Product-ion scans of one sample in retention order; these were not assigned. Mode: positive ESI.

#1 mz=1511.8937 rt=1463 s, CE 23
190.355 88
256.090 88
259.762 82
285.193 84
336.458 87
413.144 92
486.183 100

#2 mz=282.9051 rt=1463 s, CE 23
85.117 100
97.015 96
218.933 92

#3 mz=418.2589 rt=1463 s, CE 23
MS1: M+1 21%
52.010 72
90.111 79
103.962 63
301.905 71
327.691 76
334.351 77
350.894 100

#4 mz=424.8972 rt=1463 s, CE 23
52.924 57
58.069 48
128.094 51
152.950 51
154.983 55
169.106 54
202.066 100

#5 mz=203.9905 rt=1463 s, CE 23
50.025 16
100.974 16
201.069 16
203.991 100

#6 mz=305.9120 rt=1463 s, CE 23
52.741 73
54.904 78
79.191 70
92.768 96
102.603 73
121.434 83
186.741 100
188.164 77
211.061 71
223.413 70
269.357 78
275.607 75
282.529 72

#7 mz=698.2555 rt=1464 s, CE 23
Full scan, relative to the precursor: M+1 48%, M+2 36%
153.087 27
221.085 68
225.044 26
239.095 79
295.104 100
363.939 27
369.122 78
431.983 30
512.046 28
516.336 26
546.339 31
612.499 28
678.234 29

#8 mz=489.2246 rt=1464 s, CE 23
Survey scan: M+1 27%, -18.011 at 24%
56.034 7
70.037 7
89.969 7
125.071 8
291.840 8
400.987 7
418.996 8
484.225 7
489.225 100

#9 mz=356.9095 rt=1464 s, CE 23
67.944 100
103.865 87

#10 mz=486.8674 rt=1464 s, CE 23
55.953 64
128.006 67
236.957 58
276.039 57
350.891 100
389.064 72
389.095 65

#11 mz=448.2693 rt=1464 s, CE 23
72.938 100
119.987 88
119.993 81

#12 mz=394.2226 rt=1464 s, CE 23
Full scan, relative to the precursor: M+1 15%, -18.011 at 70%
50.213 73
66.093 85
77.328 84
94.447 88
104.801 95
186.947 80
191.408 100

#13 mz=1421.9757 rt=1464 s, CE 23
167.983 14
170.110 13
192.038 13
222.974 14
269.791 16
270.793 13
341.144 15
347.356 14
752.283 15
1031.823 19
1421.984 100

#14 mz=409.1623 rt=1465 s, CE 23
51.916 20
59.943 20
61.035 21
124.874 21
130.129 21
173.024 20
216.273 22
409.162 100

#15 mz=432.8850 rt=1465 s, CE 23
50.552 87
55.381 95
59.798 96
67.518 100
93.049 86
95.503 85
110.370 81
117.739 91
173.169 91
199.224 92

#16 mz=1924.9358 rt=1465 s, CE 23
161.643 78
248.887 83
298.433 100
304.662 86
336.203 87
362.752 79
396.636 99
556.938 80
791.580 87
1119.582 82

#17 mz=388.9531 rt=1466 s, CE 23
56.086 18
138.003 17
203.085 100
301.868 19
303.981 23

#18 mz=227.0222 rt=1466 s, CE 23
51.752 84
68.924 85
72.470 90
120.653 86
134.509 100
181.181 81
214.942 91

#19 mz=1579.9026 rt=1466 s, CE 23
179.623 88
316.317 97
371.452 97
426.762 95
451.648 89
1057.867 100

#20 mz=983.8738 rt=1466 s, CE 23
111.921 88
160.802 93
207.144 100
230.261 97
814.809 93

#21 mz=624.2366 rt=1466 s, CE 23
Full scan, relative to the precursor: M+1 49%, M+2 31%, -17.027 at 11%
94.865 70
104.865 75
185.780 66
239.096 100
288.715 69
493.846 77
570.819 67
583.912 76
601.956 67

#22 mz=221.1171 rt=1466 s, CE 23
90.977 29
128.989 6
190.861 6
202.066 9
210.855 5
221.117 100

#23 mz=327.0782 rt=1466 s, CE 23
57.110 25
75.115 25
76.247 25
81.354 25
103.959 24
116.266 24
116.745 24
123.771 29
183.653 25
327.078 100

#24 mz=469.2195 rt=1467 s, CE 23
72.077 30
88.955 27
203.774 28
210.026 37
218.808 28
268.811 32
411.691 36
469.220 100

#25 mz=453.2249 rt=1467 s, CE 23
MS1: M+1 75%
60.007 44
75.046 42
85.026 54
117.922 44
165.089 46
291.960 45
298.725 47
315.884 40
436.351 46
453.222 100

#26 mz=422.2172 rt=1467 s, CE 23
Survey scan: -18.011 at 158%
57.595 77
98.611 79
101.841 100
131.499 84
137.546 80
152.380 80
162.163 78
207.409 90
391.665 99

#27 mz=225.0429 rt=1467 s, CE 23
51.035 23
153.856 23
225.043 100

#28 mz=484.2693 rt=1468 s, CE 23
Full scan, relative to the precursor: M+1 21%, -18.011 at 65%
86.917 44
87.020 40
97.894 39
272.786 48
402.911 43
484.273 100

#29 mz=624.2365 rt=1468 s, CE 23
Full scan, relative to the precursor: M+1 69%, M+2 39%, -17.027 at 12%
72.346 100
73.257 82
103.321 85
114.290 76
125.278 88
211.487 82
246.828 85
255.806 82
307.157 82

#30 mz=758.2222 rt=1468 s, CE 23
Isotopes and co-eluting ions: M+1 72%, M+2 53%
149.045 7
167.055 11
184.074 5
202.089 6
221.085 15
225.042 8
239.096 14
281.051 26
295.103 9
299.062 100
341.019 8
355.070 37
359.028 39
369.121 4
415.037 38
429.089 64
503.107 50
758.223 8

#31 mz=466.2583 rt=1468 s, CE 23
52.990 87
158.998 100
159.059 100
284.760 98
296.908 86
337.154 89

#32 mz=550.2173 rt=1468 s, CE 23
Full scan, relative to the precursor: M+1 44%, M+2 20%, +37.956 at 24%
58.927 80
249.248 81
303.759 89
406.762 100

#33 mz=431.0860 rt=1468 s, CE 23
106.099 31
246.245 29
311.270 31
343.017 28
359.030 30
361.027 100
404.886 29
431.087 57

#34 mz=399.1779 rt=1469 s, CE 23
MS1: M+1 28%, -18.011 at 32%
50.012 3
91.039 2
98.941 3
164.954 2
358.045 3
370.881 4
399.177 100

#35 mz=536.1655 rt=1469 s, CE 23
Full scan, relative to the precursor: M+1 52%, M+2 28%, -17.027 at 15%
211.256 19
281.052 24
299.061 100
338.177 22
406.701 19
415.037 65
503.107 39

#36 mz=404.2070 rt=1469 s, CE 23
74.017 48
154.866 49
192.848 43
202.089 100
230.873 50
280.788 56
306.879 48

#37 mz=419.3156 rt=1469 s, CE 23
96.056 74
138.950 86
174.012 81
208.816 100
287.935 89

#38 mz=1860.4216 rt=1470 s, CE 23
187.900 49
202.089 100
234.650 49
272.905 47
291.944 59
498.619 57
606.393 49
623.783 51
787.185 46
934.587 56
1101.252 55
1700.466 63

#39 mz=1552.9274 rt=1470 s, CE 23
150.043 69
204.134 88
283.537 77
523.577 83
528.369 82
586.211 100
678.494 88
683.630 76
749.356 81
1134.383 84

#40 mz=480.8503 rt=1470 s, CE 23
65.059 77
89.892 75
103.100 73
126.070 71
272.052 78
282.906 100
449.345 79

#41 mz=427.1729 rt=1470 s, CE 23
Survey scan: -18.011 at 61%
106.877 16
136.113 16
247.203 14
337.006 15
427.172 100

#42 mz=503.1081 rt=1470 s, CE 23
69.030 18
148.054 21
167.055 21
202.040 21
239.095 29
281.000 22
281.050 26
299.062 100
314.868 21
372.341 21
415.036 74

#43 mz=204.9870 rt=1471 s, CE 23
67.091 11
123.914 11
157.088 12
204.987 100

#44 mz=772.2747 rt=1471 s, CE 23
107.967 76
111.948 59
180.895 62
239.095 100
427.218 70
546.075 59
625.451 58

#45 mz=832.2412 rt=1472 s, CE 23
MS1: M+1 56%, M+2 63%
100.126 6
107.967 10
149.046 6
221.085 16
239.095 11
250.019 7
281.052 10
299.062 26
355.070 100
359.030 10
370.744 7
415.037 15
429.088 19
783.365 7

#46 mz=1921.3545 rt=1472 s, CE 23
170.628 88
176.223 88
176.242 77
240.889 91
249.215 89
363.616 88
483.510 87
521.853 87
561.053 94
566.849 93
629.065 93
1006.936 100
1203.299 82
1902.452 95

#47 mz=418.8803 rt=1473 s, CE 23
58.017 86
296.207 100
301.129 89
350.892 89

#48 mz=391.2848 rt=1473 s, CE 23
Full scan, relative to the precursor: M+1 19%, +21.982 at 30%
106.028 95
243.913 95
328.966 100
382.158 90

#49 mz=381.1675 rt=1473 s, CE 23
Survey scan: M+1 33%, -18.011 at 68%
57.063 6
59.946 7
103.864 6
208.927 7
381.167 100

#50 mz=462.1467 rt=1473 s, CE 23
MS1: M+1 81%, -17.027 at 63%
50.034 100
148.014 90
252.736 88
342.784 87

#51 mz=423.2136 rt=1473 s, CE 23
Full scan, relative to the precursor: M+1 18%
56.005 8
160.124 8
209.759 8
423.213 100

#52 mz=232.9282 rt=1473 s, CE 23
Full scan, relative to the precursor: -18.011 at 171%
129.961 74
209.205 83
232.928 100

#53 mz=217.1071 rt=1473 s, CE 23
74.058 21
141.087 19
183.948 24
202.066 32
217.106 100

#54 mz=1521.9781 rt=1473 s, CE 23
165.670 12
198.108 13
314.336 14
1139.361 14
1404.360 13
1521.969 100

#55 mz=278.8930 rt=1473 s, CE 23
84.027 92
111.114 70
142.018 69
162.095 79
164.143 100
217.912 93
272.781 78

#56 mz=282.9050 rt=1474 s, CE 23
76.905 100
77.021 92
159.015 85

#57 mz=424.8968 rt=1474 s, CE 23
114.916 100

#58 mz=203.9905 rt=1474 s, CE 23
45.934 9
47.043 9
135.073 10
148.053 11
203.991 100

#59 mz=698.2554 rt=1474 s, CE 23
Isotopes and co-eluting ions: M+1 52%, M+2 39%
142.077 33
221.085 74
225.044 44
239.095 85
243.261 40
273.727 29
295.104 100
369.122 81
394.259 34
485.828 39

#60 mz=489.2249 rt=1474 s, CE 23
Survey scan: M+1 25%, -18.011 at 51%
77.941 7
80.916 7
156.975 7
167.123 7
238.962 6
244.223 7
351.150 7
391.827 6
489.225 100

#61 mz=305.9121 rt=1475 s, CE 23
53.603 100
73.678 88
75.867 84
97.495 100
104.518 90
156.814 87
231.811 96
271.580 92

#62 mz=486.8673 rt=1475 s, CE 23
59.851 90
61.734 98
95.493 79
166.285 97
192.718 98
394.839 97
407.553 100
423.486 93
430.125 96

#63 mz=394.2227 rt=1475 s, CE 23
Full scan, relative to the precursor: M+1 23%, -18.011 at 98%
71.090 96
138.945 100
172.984 97
179.048 98
190.109 99

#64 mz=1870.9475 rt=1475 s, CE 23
153.426 69
155.915 84
160.860 74
195.174 74
252.483 86
255.816 86
262.989 90
435.152 98
481.076 100
494.348 74
1770.447 98
1799.805 87

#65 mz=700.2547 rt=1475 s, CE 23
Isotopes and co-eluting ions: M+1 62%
85.755 86
88.145 75
95.112 73
97.356 81
98.312 100
605.317 99
694.499 81

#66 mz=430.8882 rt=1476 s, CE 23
58.074 28
119.062 35
220.817 29
361.027 100

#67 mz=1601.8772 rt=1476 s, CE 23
173.663 56
189.568 53
201.290 53
202.089 100
261.502 49
264.297 52
274.093 62
363.507 54
513.057 54
566.358 54
574.397 57
798.239 54
991.460 55
996.319 52
1086.483 55
1270.354 55
1411.681 58

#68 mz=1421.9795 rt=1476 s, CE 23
179.182 15
184.215 15
277.859 18
334.925 15
369.130 14
487.535 16
653.561 16
906.358 16
1005.204 18
1421.970 100

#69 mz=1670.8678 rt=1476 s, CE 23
209.434 82
315.955 91
451.254 96
868.712 94
1283.947 94
1518.923 100

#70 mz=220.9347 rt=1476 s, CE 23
86.057 14
90.977 100
172.984 15

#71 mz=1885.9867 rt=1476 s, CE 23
153.186 79
176.088 86
607.465 91
749.508 92
993.770 100

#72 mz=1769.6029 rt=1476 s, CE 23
189.951 82
257.068 78
328.469 75
329.113 78
351.806 83
408.012 91
531.591 74
899.796 85
1478.057 100

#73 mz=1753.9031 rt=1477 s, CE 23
152.294 67
169.505 73
274.422 68
413.936 100
445.093 64
493.090 71
933.426 80
1150.411 82
1475.422 80
1734.965 74
1743.970 74

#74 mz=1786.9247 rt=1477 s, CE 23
172.794 76
196.221 76
198.180 75
202.144 72
231.920 72
294.512 75
322.418 72
333.761 75
465.163 95
485.505 83
491.620 76
566.805 76
749.335 84
749.741 85
795.461 83
945.017 71
1214.948 100
1389.465 87

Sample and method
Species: Homo sapiens
Acquired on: Thermo Orbitrap Exploris 240
Study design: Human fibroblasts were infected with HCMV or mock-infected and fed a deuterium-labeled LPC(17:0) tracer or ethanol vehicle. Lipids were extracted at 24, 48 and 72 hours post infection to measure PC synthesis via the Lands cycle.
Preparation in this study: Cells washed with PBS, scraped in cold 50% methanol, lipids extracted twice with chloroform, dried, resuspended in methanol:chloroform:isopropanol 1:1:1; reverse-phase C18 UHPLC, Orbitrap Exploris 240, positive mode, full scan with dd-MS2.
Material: cultured fibroblast cells
Time: 48 hours post infection
Strain: HFF-hTERT fibroblasts
Treatment: mock infection
Study: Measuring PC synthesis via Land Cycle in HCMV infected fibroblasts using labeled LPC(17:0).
